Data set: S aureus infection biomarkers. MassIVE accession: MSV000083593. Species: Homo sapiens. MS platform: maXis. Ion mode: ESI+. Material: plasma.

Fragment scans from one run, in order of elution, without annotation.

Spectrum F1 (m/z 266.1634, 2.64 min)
large	195.0902
medium	196.0951 266.1646
small	194.0873 209.1041

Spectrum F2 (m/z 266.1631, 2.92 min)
large	195.0916
medium	194.0807 196.0924 209.1080
small	113.0687 117.0562 165.0053 210.1062 223.9690 266.1656

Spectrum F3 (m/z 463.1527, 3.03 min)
large	214.0309
medium	125.0021 149.0321 156.0203 167.0277 183.0736 215.0371 216.1178 217.0583 256.0764

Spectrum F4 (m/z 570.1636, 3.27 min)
large	211.0717 300.0658
medium	180.0582 212.0796 213.0345 226.0836 245.0610 301.0720 332.0941 334.0946

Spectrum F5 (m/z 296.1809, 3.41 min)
large	170.0946 184.1110
medium	171.0993 182.0919 185.1125 212.1039 294.1589
small	213.1098 225.1006 271.1421

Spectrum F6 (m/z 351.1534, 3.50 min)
large	163.0854 164.0933 187.0862 188.0689 191.0804 205.0959
medium	136.0756 148.0738 162.0866 190.0849

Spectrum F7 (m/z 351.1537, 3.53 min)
large	163.0852 164.0921 187.0856 188.0708 191.0798 205.0957
medium	148.0724 162.0841 190.0841 206.1009

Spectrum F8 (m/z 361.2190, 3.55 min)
large	207.0529 251.0807 361.2181
medium	145.0158 163.0265 233.0697 277.0948 278.0993 303.1102 359.1711

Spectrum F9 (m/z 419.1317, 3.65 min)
large	243.1012
medium	211.0716 244.1022
small	183.0767 196.0472 212.0308 212.0809 213.0563 228.0774 234.9684

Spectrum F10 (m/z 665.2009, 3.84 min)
large	283.1064 301.1158 333.0615
medium	241.0942 334.0646
small	255.1135 284.1081 302.1185 323.0957 335.0566

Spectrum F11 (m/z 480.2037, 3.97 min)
large	135.0784 209.1149
medium	107.0504 173.0967
small	175.1116 207.0812 210.1165 251.1267 283.0978 480.2045

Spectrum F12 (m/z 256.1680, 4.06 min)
large	165.0682 167.0829
medium	152.0607 166.0757 168.0855
small	153.0622 167.0501

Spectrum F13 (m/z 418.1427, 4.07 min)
large	299.1378
medium	227.1163 238.1132 271.0886 271.1423 287.1418 297.1254 300.1404 331.1085 340.1635

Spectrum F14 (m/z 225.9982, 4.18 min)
large	136.0189 179.9917
medium	166.9853
small	137.0224 167.9864 180.9932 181.9885 207.9851

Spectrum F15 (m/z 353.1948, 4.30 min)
large	197.0815
medium	151.0778 154.0611 182.0553 198.0838
small	136.0516 139.0350 162.0561 169.0826 199.0777

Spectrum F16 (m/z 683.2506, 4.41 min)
large	299.1386 429.1649
medium	190.0855 299.0851 300.1374 315.0945 369.1450 430.1658 622.0255
small	411.1518

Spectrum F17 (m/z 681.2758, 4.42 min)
large	299.1388 429.1627
medium	299.1058 300.1415 315.0964 317.1101 333.1456 368.1240 369.1381 430.1678

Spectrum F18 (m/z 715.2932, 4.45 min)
large	337.1137 369.1399
medium	338.1183 370.1429

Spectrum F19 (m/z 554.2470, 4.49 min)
large	554.2464
medium	147.9998 536.2339
small	120.0752 156.0202 167.0285 277.0179 502.2514 537.2216 538.2833

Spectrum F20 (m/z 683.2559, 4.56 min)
large	190.0847 315.0964 317.1111 333.1424 461.1524 511.2001
medium	205.0941 299.0988 318.1169 529.2098

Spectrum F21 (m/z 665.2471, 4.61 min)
large	188.0710 205.0969 233.0918 315.0975 315.1312
medium	316.1337 333.1062 425.1310 443.1494 491.3315

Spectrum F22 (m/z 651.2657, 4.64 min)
large	190.0835 255.1105 299.1379 301.1179 302.1223 427.1487 445.1624 651.2667
medium	284.1129 333.1455

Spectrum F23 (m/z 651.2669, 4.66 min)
large	190.0861 255.1116 299.1383 301.1170 427.1481 445.1575 651.2654
medium	283.1052 333.1387 428.1488

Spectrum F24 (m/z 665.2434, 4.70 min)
large	233.0905 315.0980 315.1321
medium	188.0693 205.0937 316.1108 316.1381 425.1310 443.1492 511.1916

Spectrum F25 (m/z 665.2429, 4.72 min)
large	233.0907 315.0973 315.1332
medium	188.0711 205.0953 232.0833 316.1363 425.1377 443.1380 511.1975

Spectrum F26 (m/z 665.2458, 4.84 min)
large	233.0901 315.0964 315.1315 443.1435 511.1978 529.2071
medium	188.0693 205.0958 229.0970 528.1975

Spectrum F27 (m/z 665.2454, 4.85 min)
large	188.0699 233.0898 315.0963 315.1311 443.1441 511.1959
medium	316.0990 425.1331 528.2013 529.2077

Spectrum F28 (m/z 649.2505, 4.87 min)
large	299.1381
medium	205.0945 300.1423 301.1156 315.0943 315.1303 427.1480 445.1584 649.2462
small	188.0706

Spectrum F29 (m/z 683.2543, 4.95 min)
large	299.1384 300.1405 315.0982 429.1651
medium	231.1120 299.1004 317.1133 333.1417 430.1623 681.4499

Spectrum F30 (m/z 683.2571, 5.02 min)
large	188.0703 315.0970 333.1447 511.1996
medium	190.0857 207.1105 231.1095 299.1406 317.1119 529.2073

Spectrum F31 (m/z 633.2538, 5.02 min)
large	299.1381
medium	255.1126 283.1068 300.1417 301.1186 315.1296 317.1111 345.1437 633.2600
small	327.1324

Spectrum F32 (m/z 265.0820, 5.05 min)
large	167.0848
medium	152.0606 165.0688 166.0749 168.0878

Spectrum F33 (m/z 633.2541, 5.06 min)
large	299.1382
medium	167.0846 255.1085 283.1060 300.1438 301.1168 315.1323 633.2538
small	271.1037 317.1098

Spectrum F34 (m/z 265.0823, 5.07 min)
large	167.0844
medium	152.0611 165.0679 166.0754 168.0883
small	153.0664

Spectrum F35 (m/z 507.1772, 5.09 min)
large	167.0840
medium	168.0882 267.1706 285.1800
small	217.1261 243.1352

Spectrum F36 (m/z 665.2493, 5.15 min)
large	188.0701 299.1394 315.0977 315.1328
medium	190.0845 233.0945 300.1416 301.1216 441.1700 459.1754

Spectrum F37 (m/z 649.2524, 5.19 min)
large	299.1380
medium	231.1133 233.0819 255.1046 301.1212 315.1007 315.1356
small	285.1203 326.1265 327.1427

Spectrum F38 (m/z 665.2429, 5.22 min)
large	233.0907 299.1385 315.0966 315.1331
medium	188.0681 229.0969 300.1433 316.1334 511.1919 529.2087

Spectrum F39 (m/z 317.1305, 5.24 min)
large	225.1015 299.1372
medium	163.0854 187.0844 191.0792 212.1306 239.1182 240.1224 271.1406 300.1418

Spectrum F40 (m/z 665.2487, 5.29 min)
large	299.1374
medium	188.0695 205.0961 233.0880 300.1428 315.0984 315.1306
small	313.1515 316.1007 511.1960

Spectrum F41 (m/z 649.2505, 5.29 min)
large	299.1372 301.1158
medium	231.1126 255.1131 300.1396 302.1232 319.1281 341.1116 359.1235 531.2225

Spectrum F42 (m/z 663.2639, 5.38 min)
large	299.1385
medium	205.0912 300.1404 313.1499 315.1316 329.1110 441.1686
small	188.0689 301.1333 513.2091

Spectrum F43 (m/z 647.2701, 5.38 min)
large	299.1373
medium	300.1383 441.1613
small	190.0858 271.1063 301.1157 301.1442 327.1325 413.1684 443.1771

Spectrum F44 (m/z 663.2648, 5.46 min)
large	299.1395
medium	255.1142 300.1404 313.1527 315.0951
small	188.0673 284.1111 301.1213 329.1112 441.1641

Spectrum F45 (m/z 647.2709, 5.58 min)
large	299.1377
medium	300.1411 441.1658 647.2706
small	190.0850 205.0963 255.1116 301.1159 327.1329 443.1789

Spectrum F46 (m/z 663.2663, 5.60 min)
large	299.1385
medium	300.1452 329.1107
small	247.1081 271.1448 284.1149 301.1466 315.0918 399.1527 427.1509

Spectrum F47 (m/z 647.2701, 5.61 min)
large	299.1375
medium	300.1412 647.2719
small	190.0847 255.1115 301.1177 327.1322 413.1702 441.1647 443.1802

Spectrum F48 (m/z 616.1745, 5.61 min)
large	557.1633 616.1757
medium	558.1649
small	498.1508 555.1590 559.1655 614.1848

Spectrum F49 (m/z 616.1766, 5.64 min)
large	557.1632 616.1756
medium	558.1675
small	498.1503 555.1632 559.1676 614.1842

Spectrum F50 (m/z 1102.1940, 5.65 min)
large	120.0781 136.0751 248.1235 416.2128
medium	129.0995 147.0743 169.0988 230.1128 417.2102 440.2122

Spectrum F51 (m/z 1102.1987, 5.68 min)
large	136.0742 248.1220 416.2133
medium	120.0787 129.0987 130.0483 147.0747 270.1457 440.2113 702.3528

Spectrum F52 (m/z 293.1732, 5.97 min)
large	173.0950
medium	145.0996 155.0811 174.0982 201.0929
small	91.0543 92.0502 117.0697 131.0462 131.0817

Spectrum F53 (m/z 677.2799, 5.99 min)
large	299.1382
medium	184.0717 300.1473 313.1552 315.1007 329.1149
small	115.0393 239.1075 285.0087 351.1787

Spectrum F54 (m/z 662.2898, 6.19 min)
large	313.1534
medium	255.1125 314.1576 455.1819 457.1954
small	190.0844 205.0955 315.1335 341.1482 662.2874

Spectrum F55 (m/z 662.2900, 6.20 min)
large	313.1535
medium	255.1119 314.1573 455.1802
small	190.0830 300.1450 315.1336 341.1476 457.1984 662.2895

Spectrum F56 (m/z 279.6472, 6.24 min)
large	124.9989 184.0716
medium	104.1066 136.9304 154.9391 172.9500 181.0233 190.9613 216.9777 240.0984

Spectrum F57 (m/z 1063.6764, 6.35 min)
large	184.0726 520.3406 544.3409
medium	104.1056 521.3445 542.3235 545.3445 1063.6758
small	483.2496 543.3272

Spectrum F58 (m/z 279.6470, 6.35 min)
large	184.0721 216.9772
medium	104.1049 112.9902 124.9993 136.9304 154.9415 172.9523 190.9623 198.9678

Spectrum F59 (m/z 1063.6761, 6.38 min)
large	104.1064 184.0730 520.3394 544.3401
medium	483.2517 521.3450 542.3216 543.3276 545.3433 1063.6724

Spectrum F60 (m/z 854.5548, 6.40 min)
large	483.2481 542.3217
medium	104.1054 484.2492 543.3274
small	105.1095 146.9779 184.0698 485.2513 544.3331
